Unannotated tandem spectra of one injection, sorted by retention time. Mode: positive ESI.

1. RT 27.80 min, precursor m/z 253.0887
Major (30-100%) at m/z 235.1273 211.0104 195.0524 59.0667.
Moderate (10-30%) at m/z 225.1337 217.2051 207.1748 193.0670.
Minor (0-10%) at m/z 236.0446 210.2234 209.0669 208.1016 197.2017 196.0230 191.1262 189.1294 179.0919 177.0837 175.0612 168.9513 153.9146 153.1262 147.1158 141.0831 137.1614 111.1321 109.0991 95.0192.

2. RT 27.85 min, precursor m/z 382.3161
Major (30-100%) at m/z 364.3397 175.0957 103.0475.
Moderate (10-30%) at m/z 337.1103.
Minor (0-10%) at m/z 365.3396 350.3408 346.3033 340.4055 327.1784 322.2023 309.2204 295.0662 294.0122.

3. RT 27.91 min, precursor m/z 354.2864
Major (30-100%) at m/z 175.0426 103.0350.
Moderate (10-30%) at m/z 337.2565 267.0119.
Minor (0-10%) at m/z 309.3087.

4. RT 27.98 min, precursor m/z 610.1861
Major (30-100%) at m/z 355.0695 285.0095.
Moderate (10-30%) at m/z 400.9844 311.2941 299.0615 281.0510 239.0945 221.0840 149.0447.
Minor (0-10%) at m/z 425.3260 418.9949 415.0360 344.9765 266.9984 225.0422 167.0557.

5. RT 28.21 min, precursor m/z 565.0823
Major (30-100%) at m/z 371.0222.
Moderate (10-30%) at m/z 547.4425 546.6195 505.1956 460.1581.
Minor (0-10%) at m/z 548.3588 521.2632 520.5305 519.7495 519.0471 509.1907 507.2805 506.1870 494.2757 491.5721 480.4208 471.3919 466.4018 459.1406 447.3125 435.4049 425.2122 377.4486 365.4229 355.2857 341.2954 338.2998 329.2881.

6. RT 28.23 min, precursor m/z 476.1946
Major (30-100%) at m/z 459.2110.
Moderate (10-30%) at m/z 431.1180 369.2283.
Minor (0-10%) at m/z 457.7072 443.2284 434.2498 420.2592 416.3343 413.1214 397.4580 395.3167 371.2443 346.2569 295.0580 221.0523 169.0222.

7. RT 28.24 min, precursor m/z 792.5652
Major (30-100%) at m/z 184.0730.
Moderate (10-30%) at m/z 607.5602 191.1428 185.0767.
Minor (0-10%) at m/z 725.9870 651.4506 650.4429 641.4347 606.5616 509.1951 496.9146 466.8753 465.2437 448.3369 361.2333 295.2852 229.9597 192.1470 186.0773 139.1726 117.0699 100.1127.

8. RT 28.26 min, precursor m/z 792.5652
Major (30-100%) at m/z 607.5934.
Moderate (10-30%) at m/z 774.5734 651.4988 606.5850 605.6150.
Minor (0-10%) at m/z 775.5344 761.5486 760.6127 756.5425 746.4965 745.6416 716.4921 700.5745 699.5076 692.6329 687.6320 669.5702 652.5795 184.0097.

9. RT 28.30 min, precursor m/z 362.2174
Major (30-100%) at m/z 247.0725 99.1318.
Moderate (10-30%) at m/z 345.3457 265.2279 148.9866.
Minor (0-10%) at m/z 346.2611 327.3904 322.0949 321.0124 318.2293 307.2740 305.0596 303.2974 300.2398 299.3118 291.0987 290.0880 289.3138 280.9809 273.0357 261.1732 248.0007 233.1424 165.1129 123.0283.

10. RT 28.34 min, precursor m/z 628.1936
Major (30-100%) at m/z 593.1750 445.0940 371.0483 341.2931 223.0165.
Moderate (10-30%) at m/z 611.1604 610.4158 355.1116 342.2712 207.0068.
Minor (0-10%) at m/z 609.6110 592.3634 583.4855 574.5791 570.2719 568.3175 565.4266 564.2781 547.4813 455.3751 429.2393 388.9984 371.9859 339.3491 313.2371 269.2748 240.9448 203.1631.

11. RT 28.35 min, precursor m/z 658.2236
Major (30-100%) at m/z 595.1794 447.1275 373.1126 372.1332 371.0804 357.1086.
Moderate (10-30%) at m/z 446.1449 445.0638 356.0840 355.1122 225.0129 224.0184 223.0023.
Minor (0-10%) at m/z 594.4589 579.1680 431.1359 391.0686 389.0361 299.1531 297.0885 209.0208 208.0225 207.0191.

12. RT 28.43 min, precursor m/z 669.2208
Major (30-100%) at m/z 651.4224 613.3802 571.6033 484.4376.
Moderate (10-30%) at m/z 654.1758 652.2219 639.6562 624.7101 616.3411 609.8708 609.2446 606.4512 598.5457 589.6259 587.6445 545.6094 539.4626 535.3893 527.5084 515.5778 506.4682 479.4583 422.8628 369.1289 345.3205 329.1992 291.3020 265.0457.

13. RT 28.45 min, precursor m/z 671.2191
Major (30-100%) at m/z 653.4973 652.5407 635.2615 612.5800 530.7092 523.5062 506.1781 440.4537.
Moderate (10-30%) at m/z 655.1525 601.9125 597.6829 596.7236 595.6777 573.4692 572.6056 551.5402 536.4334 513.1653 486.3509 446.3077 425.2551 409.1233 337.2361 325.1442 281.2507 255.2928 223.0576 197.1597.

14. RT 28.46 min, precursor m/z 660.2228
Major (30-100%) at m/z 597.1510 449.1720 447.1888 375.1032 374.0916 373.0844.
Moderate (10-30%) at m/z 448.1305 372.1326 371.1532 359.0606 358.1032 357.0853 225.0386 223.9888 223.0242.
Minor (0-10%) at m/z 642.3447 615.2475 596.2718 446.1936 433.2186 356.0962 355.1797 299.0695 227.0699 225.9663 209.0508 208.1856 207.1396.

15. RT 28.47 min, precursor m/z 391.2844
Major (30-100%) at m/z 279.0456 148.9147 113.0282.
Moderate (10-30%) at m/z 260.9864 166.9480.
Minor (0-10%) at m/z 374.1733 373.3224 346.2488 251.0392 247.0583 233.0150.

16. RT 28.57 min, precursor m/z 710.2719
Major (30-100%) at m/z 692.5529 665.5503 525.5132.
Moderate (10-30%) at m/z 693.3942 691.8311 676.3645 674.2523 664.5083 652.5123 651.1205 648.9363 647.4800 634.3701 629.3225 623.4631 615.1359 593.0316 591.4188 586.6476 570.9036 569.5495 497.6990 445.1608 433.3244 408.2229 395.4072 371.1387 223.1183.

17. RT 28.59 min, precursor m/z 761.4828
Major (30-100%) at m/z 219.1021.
Moderate (10-30%) at m/z 744.5270 688.2931 576.4979 183.9938.
Minor (0-10%) at m/z 743.5364 632.3860 631.5635 589.5341 575.5181 520.2443 506.2029 283.0967 282.0622 281.0618 203.0346.

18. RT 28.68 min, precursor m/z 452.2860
Major (30-100%) at m/z 434.2624 407.2448.
Moderate (10-30%) at m/z 435.2783.
Minor (0-10%) at m/z 435.9739 420.2209 416.2681 408.1323 406.2920 404.4021 397.3018 394.4053 392.0966 389.2604 364.1925 239.1284 151.1131 123.0978.

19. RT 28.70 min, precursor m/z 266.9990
Major (30-100%) at m/z 249.1277.
Moderate (10-30%) at m/z 231.2278 211.1013 209.1966 169.0808 123.0273.
Minor (0-10%) at m/z 250.0843 248.2127 239.2453 235.2249 225.9995 225.1173 223.0989 221.2453 207.1282 205.2124 203.1436 195.1452 193.1257 191.0197 185.1383 183.1324 165.0868 154.9693 151.0343 138.8749 137.0966 99.0388.

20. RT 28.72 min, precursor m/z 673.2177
Major (30-100%) at m/z 656.5197 655.5370 654.6588 638.1777 613.6152.
Moderate (10-30%) at m/z 657.2075 628.4865 627.8427 615.4330 614.7692 609.9636 599.5452 588.5389 586.5213 585.5749 578.0812 575.6562 573.0958 532.4280 531.7049 515.5687 514.5499 487.3549 468.4897 400.2597 369.3856 309.2163 295.1614.

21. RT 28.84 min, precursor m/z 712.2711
Major (30-100%) at m/z 694.4340 571.5519.
Moderate (10-30%) at m/z 670.8546 667.6255 656.4956 655.1060 652.4310 649.3199 638.4639 622.3729 614.5292 601.0814 564.4210 527.5060 467.3720 461.3732 455.2246 446.1377 439.3669 379.1802 372.1580 349.2544 223.1143.
Minor (0-10%) at m/z 684.4351 676.6959 519.9241 466.1430 313.3389.

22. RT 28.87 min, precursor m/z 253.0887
Major (30-100%) at m/z 235.1298 210.9392 195.0538.
Moderate (10-30%) at m/z 217.0988 197.1455 192.9791 168.9331.
Minor (0-10%) at m/z 236.2670 221.0848 208.1790 207.1941 194.1537 182.8872 181.1667 179.1454 177.0747 175.0542 165.1478 151.0865 148.9212 141.1587 139.0458 129.0347 123.0687 111.0334 100.0855.

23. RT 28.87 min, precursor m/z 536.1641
Major (30-100%) at m/z 344.9761 299.0617 281.0511 149.0448.
Moderate (10-30%) at m/z 415.0364 359.0282 221.0842 167.0554.
Minor (0-10%) at m/z 355.0702 341.0185 326.9655 283.0307 239.0947 225.0428 223.0634 147.0656.

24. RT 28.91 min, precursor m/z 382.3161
Major (30-100%) at m/z 174.9988 103.0517.
Moderate (10-30%) at m/z 365.2242 364.3091 337.2309.
Minor (0-10%) at m/z 336.1409 319.2686 252.9990.

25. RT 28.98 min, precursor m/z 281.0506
Major (30-100%) at m/z 263.1890.
Moderate (10-30%) at m/z 245.1846 235.2399 222.9236 221.0644.
Minor (0-10%) at m/z 264.1601 253.1552 246.1657 225.0736 224.2180 217.0873 207.1062 205.9804 203.1039 191.1769 189.0220 179.1333 177.1165 175.1214 173.0332 169.1093 163.1039 155.0315 151.0900 149.0620 123.0910 111.0701 105.0204.

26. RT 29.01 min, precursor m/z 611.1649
Major (30-100%) at m/z 401.9857 356.0700 355.0698 299.0612 286.0093 285.0095 282.0512 281.0510 239.0943 221.0838 149.0447.
Moderate (10-30%) at m/z 419.9933 400.9837 344.9753 300.0622 267.9978 266.9990 240.0954 222.0841 167.0555 150.0439.
Minor (0-10%) at m/z 416.0368 345.9765 326.9686 268.9789 226.0429 225.0420 147.0662.

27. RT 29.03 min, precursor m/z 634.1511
Major (30-100%) at m/z 634.1503.
Minor (0-10%) at m/z 596.6240 523.2327 494.1350 454.0378 443.2764 429.9596 422.4181 307.0979 293.2795 292.9528 214.1603 184.0957 184.0734 163.1285 109.1010 100.1126 97.1006 95.0855 92.0461.

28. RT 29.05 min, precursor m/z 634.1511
Major (30-100%) at m/z 617.4230 616.5797 615.6533.
Moderate (10-30%) at m/z 602.6205 576.3501 573.6200 571.4848 560.2095 553.5011 536.3862.
Minor (0-10%) at m/z 618.2379 599.4481 590.9031 577.5756 575.6519 574.9049 572.9116 531.5165 521.4449 493.4857 449.3330 443.3464 430.3089 339.3449 336.1530 311.0003 297.2002 265.2162.

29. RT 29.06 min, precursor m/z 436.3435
Major (30-100%) at m/z 149.0234 100.1121 98.9842.
Moderate (10-30%) at m/z 251.0462.
Minor (0-10%) at m/z 432.9728 326.1058 210.9500.

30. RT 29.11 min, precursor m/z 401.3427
Major (30-100%) at m/z 383.3082 365.3058.
Moderate (10-30%) at m/z 257.1484.
Minor (0-10%) at m/z 384.2464 356.2914 271.2173 217.1028 207.1048 203.0915.

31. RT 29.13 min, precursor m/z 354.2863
Major (30-100%) at m/z 337.2347 175.0674 103.0300.
Moderate (10-30%) at m/z 266.9622.
Minor (0-10%) at m/z 336.3687 309.2932 297.1201.

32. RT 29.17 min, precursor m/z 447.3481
Major (30-100%) at m/z 431.1074 429.3850 289.1515 141.1022.
Moderate (10-30%) at m/z 430.3037 402.2887 335.1817 307.2465 99.1106.
Minor (0-10%) at m/z 432.4562 419.1736 411.2798 403.0234 391.0733 389.0496 387.3129 384.2578 343.1768 342.1924 279.1093 167.0265 150.9733 149.1276.

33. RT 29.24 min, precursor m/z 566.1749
Major (30-100%) at m/z 521.2361 503.1975.
Moderate (10-30%) at m/z 548.4291 520.5038 461.1917 299.0741 297.0811 281.0183 222.9624.
Minor (0-10%) at m/z 549.4357 547.4922 530.4338 519.5620 508.3123 507.4198 506.2531 505.4761 489.2124 485.2249 468.2033 467.3774 445.4763 434.3459 425.3607 399.1590 372.0933 371.1267 225.1425.

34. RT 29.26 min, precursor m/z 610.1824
Major (30-100%) at m/z 355.0695.
Moderate (10-30%) at m/z 299.0615 285.0095 281.0510 239.0946 221.0840 149.0448.
Minor (0-10%) at m/z 489.0525 418.9956 415.0367 400.9847 344.9760 266.9988 225.0418 167.0555.

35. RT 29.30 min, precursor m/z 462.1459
Major (30-100%) at m/z 445.1511.
Moderate (10-30%) at m/z 444.4543.
Minor (0-10%) at m/z 430.1672 417.2641 399.3329.

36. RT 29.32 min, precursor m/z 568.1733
Major (30-100%) at m/z 523.3772 505.3808.
Moderate (10-30%) at m/z 551.4211 550.3544 549.5063 522.5854 508.2777 487.4392 463.3329 281.1223.
Minor (0-10%) at m/z 560.5249 532.3300 525.6589 524.1733 510.4878 480.8639 478.3339 477.4773 470.2766 469.4486 465.4692 427.3918 383.3171 339.2877 282.0547 225.0848 223.0555 165.2047.

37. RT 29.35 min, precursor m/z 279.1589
Major (30-100%) at m/z 261.1526 204.9875.
Moderate (10-30%) at m/z 148.9666.
Minor (0-10%) at m/z 262.3040 251.2138 243.1577 238.0382 223.2048 221.1173 219.0923 209.1883 205.7994 203.2043 179.1778 167.0394 151.0638 123.0979.

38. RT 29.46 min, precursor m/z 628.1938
Major (30-100%) at m/z 342.2917 341.2837.
Moderate (10-30%) at m/z 611.4584 610.2524 371.1104.
Minor (0-10%) at m/z 593.3124 592.6221 583.6234 582.7365 570.4556 565.5598 564.6349 547.3866 505.2719 453.3450 447.0915 445.1798 439.4702 392.3842 371.9568 355.0995 343.3116 313.3108 297.1802 285.2677 269.1611 223.0247 203.2021.

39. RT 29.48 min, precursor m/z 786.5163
Major (30-100%) at m/z 768.5660 601.5365.
Moderate (10-30%) at m/z 645.5824 184.1004.
Minor (0-10%) at m/z 771.5844 769.4836 751.7550 750.5802 743.6649 741.6458 728.8752 727.2582 712.7362 706.0798 699.5375 692.6351 688.6403 684.8623 663.5168 627.3904 616.7052 614.6896 602.5073 599.5999 591.6212 496.5408 423.2880 208.1542.

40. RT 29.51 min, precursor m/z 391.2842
Major (30-100%) at m/z 279.1385 261.1084 233.0541 148.9802 113.0789.
Moderate (10-30%) at m/z 289.2173 167.0278 141.1756 71.1022.
Minor (0-10%) at m/z 373.3165 307.2579 275.1666 260.0683 251.1418 247.1368.

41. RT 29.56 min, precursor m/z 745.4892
Major (30-100%) at m/z 728.4938 219.0622.
Moderate (10-30%) at m/z 727.7036 672.4893.
Minor (0-10%) at m/z 726.5941 700.5125 689.3888 685.5804 683.7659 682.4014 671.8538 669.5240 664.4901 651.5360 647.6838 616.1122 560.3373 203.1023.

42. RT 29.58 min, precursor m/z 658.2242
Major (30-100%) at m/z 640.5016 595.1650 447.1825 392.2744 373.0223 372.0297 371.0792 357.1178.
Moderate (10-30%) at m/z 641.5152 517.3779 446.2660 445.1652 354.9456 267.1650 225.0348 222.9513.
Minor (0-10%) at m/z 649.7455 600.2060 598.5119 595.9398 576.5083 559.3956 459.3494 431.1718 355.9236 223.9901 209.0526 206.9635.

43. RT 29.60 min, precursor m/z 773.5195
Major (30-100%) at m/z 755.5255 714.6486 632.6005 219.1574.
Moderate (10-30%) at m/z 756.5858 737.4185 676.5802 675.5468 633.5474 410.1774 184.0229.
Minor (0-10%) at m/z 741.8135 730.1514 715.5704 711.8322 699.4174 649.8525 642.4954 619.4535 614.3778 588.5452 557.2990 546.5350 478.3901 341.2588 337.2899 203.0521 195.0552.

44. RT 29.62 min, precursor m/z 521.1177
Major (30-100%) at m/z 503.3658 502.4944.
Moderate (10-30%) at m/z 504.3601 476.3434 475.3768 462.8791 461.3624 447.0448 297.1092 281.0211 223.0616.
Minor (0-10%) at m/z 505.2132 463.5464 460.7323 458.3306 457.2762 416.2417 415.1945 409.3524 387.4224 345.3820 306.9893 299.0033 289.2864 169.1642 155.0883 141.0888 123.0294.

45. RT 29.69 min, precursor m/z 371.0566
Major (30-100%) at m/z 355.0845 329.0438 259.1528.
Moderate (10-30%) at m/z 353.1647 311.1660 295.0321 241.1734 195.0501 128.9753.
Minor (0-10%) at m/z 355.6880 329.9312 326.3267 325.3384 287.0908 283.1217 269.0135 268.1760 260.0457 253.0033 203.1360 195.9448 147.0620 111.0735.

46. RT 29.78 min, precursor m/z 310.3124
Major (30-100%) at m/z 293.1963 292.2091 265.1420.
Moderate (10-30%) at m/z 275.3064 266.1840 253.2235 252.1688 250.1986 222.1700.
Minor (0-10%) at m/z 300.7776 294.0530 279.9530 274.3196 269.0953 268.0914 254.3044 251.1434 248.8376 236.1340 235.1813 233.2045 221.0662 205.0704 184.1901 180.1852 162.0381 123.1311 118.0887.

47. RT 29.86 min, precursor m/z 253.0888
Major (30-100%) at m/z 235.1549 217.2354 211.0278 195.0228 59.0865.
Moderate (10-30%) at m/z 236.1974 193.1335 177.1285 175.0756 169.0442.
Minor (0-10%) at m/z 225.0475 223.1863 212.0189 208.1712 200.1797 199.1092 197.1943 190.8853 182.0481 179.1298 155.2049 153.1378 151.1451 149.0592 143.0039 139.1510 121.1622 111.0988.

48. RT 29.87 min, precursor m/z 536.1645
Major (30-100%) at m/z 415.0362 299.0616 281.0509 149.0447.
Moderate (10-30%) at m/z 359.0282 344.9759 341.0178 223.0632 221.0839 167.0551.
Minor (0-10%) at m/z 503.1064 326.9658 239.0945 225.0429 147.0657.

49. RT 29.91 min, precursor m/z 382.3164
Major (30-100%) at m/z 103.0754.
Moderate (10-30%) at m/z 382.3141 323.2243.
Minor (0-10%) at m/z 354.2527 341.2359 312.0647 299.1006 260.0580 251.1209 219.8850 180.1032 143.1676 100.1124 98.9785 95.0855.

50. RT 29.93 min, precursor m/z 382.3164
Major (30-100%) at m/z 337.2043 175.0194 103.0420.
Moderate (10-30%) at m/z 365.3264 364.3007 341.2669 323.2829.
Minor (0-10%) at m/z 374.3498 354.2398 346.1899 338.1234 325.1076 322.1962 319.2101 290.3354.

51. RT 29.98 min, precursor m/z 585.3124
Major (30-100%) at m/z 567.5044 194.9901.
Moderate (10-30%) at m/z 576.6581 568.4944 566.6322 540.5486 539.5690 527.4659 525.3619 522.4050 504.5321 341.2592.
Minor (0-10%) at m/z 565.4312 557.2271 526.5759 523.3652 511.4586 510.0385 497.4376 479.3758 455.2941 423.2955 420.4732 413.8402 371.2894 343.1132 269.2383 221.2050.

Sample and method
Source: Mus musculus
Acquired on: LTQ Orbitrap Velos Pro
Method: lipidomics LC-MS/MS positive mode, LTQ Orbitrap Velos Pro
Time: 4 days
Material: lung
Dataset: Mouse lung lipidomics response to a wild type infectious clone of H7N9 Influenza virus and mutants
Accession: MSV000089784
